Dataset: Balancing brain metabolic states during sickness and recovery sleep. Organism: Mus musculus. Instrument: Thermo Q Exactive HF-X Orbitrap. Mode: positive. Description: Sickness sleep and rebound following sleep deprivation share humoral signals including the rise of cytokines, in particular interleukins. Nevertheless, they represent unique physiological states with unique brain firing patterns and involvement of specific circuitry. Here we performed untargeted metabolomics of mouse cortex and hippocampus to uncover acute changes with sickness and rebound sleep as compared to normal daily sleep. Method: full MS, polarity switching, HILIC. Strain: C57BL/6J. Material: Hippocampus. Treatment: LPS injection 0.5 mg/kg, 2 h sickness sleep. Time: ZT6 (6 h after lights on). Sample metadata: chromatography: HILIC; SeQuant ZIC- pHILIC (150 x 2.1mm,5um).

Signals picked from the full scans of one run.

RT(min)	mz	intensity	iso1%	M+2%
16.19	406.8396	3.0e5	-	-
16.19	238.9069	2.9e5	-	-
16.21	274.8644	2.2e6	-	-
16.21	338.8054	1.7e6	-	-
16.21	420.7509	1.2e6	-	-
16.21	340.8034	5.0e5	-	-
16.21	606.7516	4.9e5	-	-
16.21	382.7951	4.7e5	-	-
16.21	542.6893	4.0e5	-	-
16.21	422.7489	3.8e5	-	-
16.21	276.8625	3.7e5	-	-
16.21	324.8555	3.3e5	-	-
16.21	390.7685	3.0e5	-	-
16.21	444.7956	3.0e5	-	-
16.23	298.8130	6.1e6	2	25
16.23	216.8676	5.9e6	-	-
16.23	322.8574	1.3e6	-	-
16.23	218.8656	1.0e6	-	-
16.23	260.8572	7.2e5	-	-
16.23	422.8135	4.3e5	-	-
16.23	476.7173	3.8e5	-	-
16.23	558.6629	3.5e5	-	-
16.25	354.7792	1.8e6	-	-
16.25	436.7249	1.2e6	-	-
16.25	360.8132	9.4e5	-	-
16.25	160.9030	7.0e5	-	-
16.25	356.7774	6.7e5	-	-
16.25	398.7692	6.4e5	-	-
16.25	176.8797	6.3e5	-	-
16.25	460.7693	5.4e5	-	-
16.25	98.9257	4.6e5	-	-
16.25	522.7697	4.4e5	-	-
16.25	574.6368	4.3e5	-	-
16.25	660.6814	4.1e5	-	-
16.25	498.7253	3.9e5	-	-
16.25	536.6811	3.4e5	-	-
16.27	79.9896	5.4e6	-	-
16.27	622.7256	6.8e5	-	-
16.27	438.7228	5.1e5	-	-
16.27	492.6912	5.0e5	-	-
16.27	478.7410	4.1e5	-	-
16.29	338.8314	3.5e6	-	-
16.29	370.7532	2.2e6	-	-
16.29	238.8753	1.4e6	-	-
16.29	438.7875	1.3e6	-	-
16.29	372.7513	1.0e6	-	-
16.29	340.8295	9.9e5	-	-
16.29	414.7429	8.9e5	-	-
16.29	476.7434	7.4e5	-	-
16.29	538.7435	6.7e5	-	-
16.29	454.6967	6.1e5	-	-
16.29	540.7414	3.2e5	-	-
16.30	232.8414	4.1e6	-	-
16.30	276.8311	2.0e6	-	-
16.30	376.7871	1.8e6	-	-
16.30	452.6987	1.4e6	-	-
16.30	180.8713	1.2e6	-	-
16.30	638.6996	9.7e5	-	-
16.30	140.9174	9.6e5	-	-
16.30	378.7852	5.9e5	-	-
16.30	676.6555	5.2e5	23	45
16.30	640.6977	5.1e5	-	-
16.30	576.6995	4.9e5	32	67
16.30	508.6656	4.7e5	-	-
16.30	514.6992	4.1e5	-	-
16.30	510.6636	3.7e5	-	-
16.30	416.7409	3.6e5	-	-
16.30	552.6552	3.3e5	-	-
16.30	240.8734	3.1e5	-	-
16.30	738.6558	3.0e5	-	-
16.32	290.8383	4.3e6	-	-
16.32	234.8395	1.1e6	-	-
16.32	254.8807	9.8e5	-	-
16.32	243.9803	8.9e5	-	-
16.32	292.8364	8.5e5	-	-
16.32	390.7943	7.4e5	-	-
16.32	176.8711	6.3e5	-	-
16.32	81.9877	5.2e5	-	-
16.32	440.7855	4.9e5	-	-
16.32	278.8292	4.5e5	-	-
16.32	422.7163	4.5e5	-	-
16.32	590.6106	4.0e5	-	-
16.32	592.6087	3.4e5	-	-
16.32	318.7831	3.4e5	-	-
16.34	146.1650	4.7e5	-	-
16.34	232.0401	4.7e5	-	-
16.34	198.9226	4.3e5	-	-
16.36	176.8934	3.7e5	-	-
16.38	366.7500	8.8e5	-	-
16.38	330.7922	6.0e5	-	-
16.38	504.6618	3.9e5	-	-
16.38	590.7069	3.1e5	-	-
16.40	490.7507	6.2e5	-	-
16.42	368.7482	2.9e5	-	-
16.44	290.8384	3.9e6	-	-
16.44	328.7941	1.8e6	-	-
16.45	542.7138	6.8e5	-	-
16.45	406.7424	4.1e5	-	-
16.45	642.6702	2.9e5	-	-
16.47	312.8202	1.2e6	-	-
16.47	504.7579	9.1e5	-	-
16.47	350.7761	6.2e5	-	-
16.47	506.7560	2.8e5	-	-
16.47	474.7768	2.8e5	-	-
16.49	466.8021	1.2e6	-	-
16.49	526.7399	6.0e5	-	-
16.51	274.8645	2.1e6	-	-
16.51	488.7840	8.7e5	-	-
16.51	296.8464	6.3e5	-	-
16.51	642.7657	5.4e5	-	-
16.51	334.8020	3.3e5	-	-
16.51	702.7037	3.2e5	-	-
16.51	680.7217	3.1e5	-	-
16.53	428.8462	2.0e6	-	-
16.53	216.9250	7.0e5	-	-
16.53	664.7480	4.9e5	-	-
16.53	510.7660	4.1e5	-	-
16.55	236.9087	3.6e6	-	-
16.55	450.8281	1.5e6	-	-
16.55	604.8098	6.8e5	-	-
16.55	472.8100	6.3e5	-	-
16.57	130.0498	2.7e6	-	-
16.57	390.8903	2.1e6	-	-
16.57	434.8542	1.1e6	-	-
16.57	258.8906	9.3e5	-	-
16.57	626.7918	8.7e5	-	-
16.57	648.7739	4.1e5	-	-
16.57	802.7561	3.6e5	-	-
16.57	277.0945	3.3e5	-	-
16.59	412.8722	2.6e6	3	7
16.59	610.8178	6.8e5	-	-
16.59	456.8361	3.1e5	-	-
16.59	632.7999	2.9e5	-	-
16.60	234.0768	3.4e5	-	-
16.62	786.7824	3.5e5	-	-
16.64	136.0617	2.4e6	-	-
16.66	124.0967	2.0e6	-	-
16.66	588.8359	1.4e6	-	-
16.68	130.0498	2.5e6	-	-
16.68	220.9348	2.0e6	-	-
16.68	86.0599	1.2e6	-	-
16.68	566.8540	7.8e5	-	-
16.68	764.8001	5.4e5	-	-
16.68	176.9515	5.1e5	-	-
16.68	418.8802	5.1e5	-	-
16.68	242.9168	3.7e5	-	-
16.72	396.8984	1.8e6	-	-
16.72	176.9664	5.2e5	-	-
16.72	212.0888	3.0e5	-	-
16.74	122.0810	2.8e6	-	-
16.74	572.8620	1.3e6	-	-
16.74	594.8440	4.4e5	-	-
16.79	124.0968	1.9e6	-	-
16.81	118.0861	6.6e6	-	-
16.81	104.0705	4.8e6	-	-
16.81	217.9975	3.4e6	-	-
16.81	171.1126	2.5e6	-	-
16.81	132.1018	2.5e6	-	-
16.81	212.0888	3.2e5	-	-
16.83	748.8269	6.1e5	-	-
16.85	176.9891	4.7e5	-	-
16.87	176.9667	5.1e5	-	-
16.87	742.8177	4.9e5	-	-
16.91	171.1126	2.3e6	-	-
16.92	194.0844	4.2e6	-	-
16.94	217.1068	2.3e6	-	-
16.94	212.1191	3.4e5	-	-
16.96	374.9165	5.5e6	-	-
16.96	130.0498	2.8e6	-	-
16.96	212.0996	3.8e5	-	-
17.00	176.9665	5.3e5	-	-
17.04	88.0756	6.6e6	-	-
17.04	194.0844	3.9e6	-	-
17.07	158.9605	1.9e6	-	-
17.11	136.0617	2.3e6	-	-
17.13	130.0498	2.5e6	-	-
17.13	574.8257	3.9e5	-	-
17.17	550.8803	2.9e6	-	-
17.17	130.0497	2.7e6	-	-
17.19	176.9664	6.0e5	-	-
17.21	194.0844	4.4e6	-	-
17.21	171.1127	2.7e6	-	-
17.21	212.0891	3.1e5	-	-
17.24	176.9668	5.8e5	-	-
17.26	104.0704	4.6e6	-	-
17.32	372.0995	5.7e5	-	-
17.36	130.0497	2.3e6	-	-
17.36	98.9841	1.0e6	-	-
17.38	114.0661	5.6e6	-	-
17.43	136.0617	2.3e6	-	-
17.43	308.0906	8.7e5	-	-
17.43	176.9756	7.0e5	-	-
17.45	130.0497	2.6e6	-	-
17.45	726.8452	1.1e6	-	-
17.47	171.1126	2.8e6	-	-
17.47	176.9901	5.8e5	-	-
17.49	352.9218	3.0e5	-	-
17.51	176.9664	7.9e5	-	-
17.51	212.0889	4.6e5	-	-
17.51	193.9923	3.0e5	-	-
17.56	122.0810	2.4e6	-	-
17.60	136.0215	1.5e6	-	-
17.60	212.0899	4.2e5	-	-
17.62	352.9218	3.2e5	-	-
17.66	104.0705	4.4e6	-	-
17.66	217.9976	3.5e6	-	-
17.66	217.1069	2.4e6	-	-
17.66	176.9666	6.0e5	-	-
17.66	902.8092	3.8e5	-	-
17.70	194.0844	4.6e6	-	-
17.70	136.0617	2.2e6	-	-
17.71	98.9841	1.1e6	-	-
17.75	124.0968	2.5e6	-	-
17.79	194.0845	3.7e6	-	-
17.81	132.1018	2.0e6	-	-
17.83	88.0756	6.5e6	-	-
17.83	904.7709	3.3e5	-	-
17.85	371.1007	2.5e6	-	-
17.85	158.9606	2.5e6	-	-
17.86	130.0498	2.9e6	-	-
17.96	352.9472	2.9e5	-	-
18.01	104.0705	4.9e6	-	-
18.01	130.0498	3.5e6	-	-
18.01	122.0811	2.5e6	-	-
18.01	136.0215	1.6e6	-	-
18.01	196.0019	4.2e5	-	-
18.03	143.1066	1.8e6	-	-
18.03	176.9902	6.0e5	-	-
18.05	195.0877	3.7e5	-	-
18.11	88.0756	6.3e6	-	-
18.11	104.0705	4.5e6	-	-
18.11	217.9976	4.0e6	3	-
18.11	171.1127	2.9e6	-	-
18.11	122.0811	2.7e6	-	-
18.11	199.9870	1.2e6	-	-
18.11	213.0946	3.6e5	-	-
18.11	132.0767	2.9e5	-	-
18.13	132.1018	2.3e6	-	-
18.13	176.9665	5.4e5	-	-
18.20	136.0215	1.3e6	-	-
18.22	130.0498	3.1e6	-	-
18.22	176.9668	4.6e5	-	-
18.22	352.9476	3.0e5	-	-
18.24	98.9841	1.1e6	-	-
18.24	212.1009	4.6e5	-	-
18.24	212.1199	3.8e5	-	-
18.26	124.0869	6.8e5	-	-
18.28	122.0811	2.6e6	-	-
18.35	176.0554	1.5e6	-	-
18.37	212.0902	3.4e5	-	-
18.39	158.9606	2.2e6	-	-
18.41	104.0705	4.4e6	-	-
18.41	86.0600	1.3e6	-	-
18.41	212.1023	3.7e5	-	-
18.45	114.0661	5.0e6	-	-
18.45	369.9612	9.1e5	-	-
18.48	194.0844	4.5e6	-	-
18.48	104.0705	4.3e6	-	-
18.48	212.0892	4.3e5	-	-
18.48	214.0990	4.1e5	-	-
18.48	392.9145	2.9e5	-	-
18.48	352.9219	2.9e5	-	-
18.50	176.0553	2.1e6	-	-
18.52	280.9933	7.6e5	-	-
18.54	880.8258	7.6e5	-	-
18.56	135.1015	2.8e6	-	-
18.58	176.9899	6.5e5	-	-
18.58	113.0596	5.8e5	-	-
18.58	217.1796	3.5e5	-	-
18.60	114.0662	5.2e6	-	-
18.60	124.0968	2.3e6	-	-
18.60	373.0976	4.2e5	17	-
18.60	111.0804	4.1e5	-	-
18.60	220.1819	3.6e5	-	-
18.60	529.9020	3.4e5	-	-
18.60	97.0648	3.2e5	-	-
18.62	135.1015	2.8e6	-	-
18.62	158.9606	2.5e6	-	-
18.62	122.0811	2.2e6	-	-
18.62	195.0010	3.7e5	-	-
18.63	104.0705	4.2e6	-	-
18.63	212.0900	4.4e5	-	-
18.63	352.9475	3.4e5	-	-
18.63	194.0030	3.0e5	-	-
18.63	193.9930	2.9e5	-	-
18.65	171.1014	3.7e5	-	-
18.65	131.0532	2.8e5	-	-
18.67	257.9773	4.3e5	-	-
18.67	352.9222	3.8e5	-	-
18.69	704.8621	2.2e6	6	-
18.69	176.9521	6.3e5	-	-
18.71	552.8440	1.5e6	-	-
18.71	728.8064	4.7e5	-	-
18.73	98.9841	1.1e6	-	-
18.73	354.9388	9.7e5	-	-
18.73	550.8678	8.8e5	-	-
18.75	122.0811	2.2e6	-	-
18.75	235.9662	1.5e6	-	-
18.75	177.9744	8.3e5	-	-
18.75	259.9661	6.9e5	-	-
18.75	111.0440	6.1e5	-	-
18.75	536.8842	4.4e5	-	-
18.75	374.9043	4.4e5	-	-
18.77	178.9753	9.9e5	-	-
18.77	352.9243	3.5e5	-	-
18.79	118.0862	5.5e6	-	-
18.79	124.0967	2.2e6	4	-
18.79	129.0909	1.0e6	-	-
18.79	176.9674	6.6e5	-	-
18.79	157.1222	6.2e5	-	-
18.79	530.9028	2.9e5	-	-
18.80	176.9737	1.6e6	-	-
18.80	176.9765	6.0e5	-	-
18.84	393.9194	4.4e5	-	-
18.86	114.0662	5.8e6	-	-
18.86	158.9606	2.4e6	-	-
18.86	176.0554	2.1e6	-	-
18.86	86.0600	1.4e6	-	-
18.86	376.8926	1.1e6	-	-
18.86	728.8223	6.8e5	-	-
18.86	176.9531	5.5e5	-	-
18.86	904.7843	3.6e5	-	-
18.88	136.0215	1.6e6	-	-
18.88	552.8565	1.3e6	-	-
18.88	98.9841	9.1e5	-	-
18.88	355.0693	6.0e5	-	-
18.88	129.1273	3.2e5	-	-
18.90	394.8909	6.8e5	-	-
18.92	212.0893	4.0e5	-	-
18.92	388.1271	2.9e5	-	-
18.95	130.0498	4.7e6	-	-
18.95	212.0984	7.9e5	-	-
18.95	176.9909	5.4e5	-	-
18.97	118.0862	6.1e6	-	-
18.97	104.0705	4.3e6	-	-
19.01	101.0597	7.6e5	-	-
19.01	84.0444	5.8e5	-	-
19.01	411.9173	4.3e5	-	-
19.01	176.9674	3.3e5	-	-
19.03	148.0604	5.6e5	-	-
19.05	212.0902	3.9e5	-	-
19.07	236.9377	3.5e5	-	-
19.07	253.9643	3.3e5	-	-
19.09	104.0705	4.6e6	-	-
19.09	119.0395	4.6e5	-	-
19.09	212.1010	3.6e5	-	-
19.09	398.8748	3.1e5	-	-
19.10	135.1015	2.9e6	-	-
19.10	176.0554	2.4e6	6	-
19.10	143.0396	4.4e5	-	-
19.10	212.0700	3.6e5	-	-
19.10	271.9747	2.8e5	-	-
19.12	134.0447	7.0e5	-	-
19.12	158.0448	5.2e5	-	-
19.14	123.0402	4.2e5	-	-
19.16	194.0845	4.0e6	-	-
19.16	122.0811	2.6e6	-	-
19.16	254.9482	6.1e5	-	-
19.16	396.8986	6.0e5	-	-
19.18	416.8728	3.4e5	-	-
19.24	223.0636	1.3e6	-	-
19.24	220.1331	4.0e5	-	-
19.24	201.1484	3.5e5	-	-
19.26	132.1019	2.9e6	6	-
19.26	111.1168	1.4e6	-	-
19.26	220.9350	9.6e5	-	-
19.26	161.0961	8.4e5	-	-
19.26	234.1851	8.0e5	16	-
19.26	310.2008	2.8e5	-	-
19.26	229.1796	2.8e5	-	-
19.28	228.1957	1.3e6	14	-
19.28	276.9302	6.1e5	-	-
19.28	236.9089	2.9e5	-	-
19.29	327.2526	4.5e6	18	-
19.29	488.3940	4.4e6	23	5
19.29	663.4529	1.6e6	47	13
19.29	419.3150	5.3e5	25	-
19.29	680.4794	5.1e5	42	-
19.29	275.1751	4.2e5	-	-
19.29	447.3463	3.6e5	34	-
19.29	537.3547	3.5e5	-	-
19.29	272.2580	3.1e5	-	-
19.31	355.2838	4.8e6	23	2
19.31	544.4566	4.8e6	33	6
19.31	383.3150	1.2e6	23	-
19.31	224.2007	9.1e5	18	-
19.31	228.2320	6.5e5	19	-
19.31	194.1174	5.1e5	-	-
19.31	284.2945	4.4e5	-	-
19.31	310.3099	4.4e5	-	-
19.31	282.2788	4.3e5	-	-
19.31	222.1851	3.7e5	-	-
19.31	256.2632	3.5e5	-	-
19.31	210.1852	3.1e5	-	-
19.31	521.3806	3.1e5	-	-
19.33	247.1803	1.8e6	13	-
19.33	233.1898	1.6e6	18	-
19.33	572.4877	1.1e6	30	-
19.33	250.1799	7.0e5	-	-
19.33	191.0854	6.8e5	15	-
